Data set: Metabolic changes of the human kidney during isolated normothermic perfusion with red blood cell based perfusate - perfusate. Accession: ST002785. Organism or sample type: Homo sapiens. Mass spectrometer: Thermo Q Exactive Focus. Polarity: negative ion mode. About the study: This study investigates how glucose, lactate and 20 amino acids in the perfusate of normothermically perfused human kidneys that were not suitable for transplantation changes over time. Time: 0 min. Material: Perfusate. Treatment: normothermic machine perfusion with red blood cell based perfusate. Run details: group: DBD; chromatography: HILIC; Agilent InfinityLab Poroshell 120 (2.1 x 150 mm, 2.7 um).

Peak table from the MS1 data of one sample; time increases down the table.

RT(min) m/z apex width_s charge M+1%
2.12 594.481 3.0e4 5 - -
2.13 210.842 6.5e4 8 - -
2.13 234.976 5.1e4 13 - -
2.13 201.113 4.2e4 7 - -
2.13 196.910 3.9e4 5 - -
2.14 187.134 4.2e4 11 - -
2.14 256.994 3.3e4 6 - -
2.14 447.347 3.2e4 3 - -
2.14 441.967 2.8e4 1 - -
2.14 143.143 6.9e4 2 - -
2.14 187.051 3.8e4 38 - -
2.15 143.152 2.8e5 3 - -
2.15 539.431 3.6e4 6 - -
2.15 212.839 2.9e4 8 - -
2.15 123.902 8.7e4 29 - -
2.15 167.837 6.3e4 12 - -
2.16 101.061 2.5e5 16 - -
2.16 185.082 2.9e4 21 - -
2.18 154.881 4.0e4 13 - -
2.19 351.230 3.4e4 7 - -
2.20 143.155 8.2e4 2 - -
2.20 270.079 4.1e4 6 - -
2.20 272.883 4.1e4 77 - -
2.20 74.033 3.2e4 56 - -
2.20 268.082 1.0e5 7 - -
2.21 136.863 1.7e5 79 - -
2.22 116.080 5.7e4 16 - -
2.22 177.860 5.7e4 18 - -
2.24 183.934 4.0e4 25 - -
2.25 72.943 2.6e5 7 - -
2.25 150.989 2.9e4 13 - -
2.28 229.020 9.7e4 17 - -
2.29 168.999 2.5e5 17 - -
2.30 280.974 4.6e4 12 - -
2.31 170.996 2.9e4 15 - -
2.31 204.976 1.3e5 14 - -
2.33 206.973 5.4e4 13 - -
2.36 83.033 6.7e4 83 - -
2.39 143.154 3.4e4 3 - -
2.41 197.031 3.4e4 22 - -
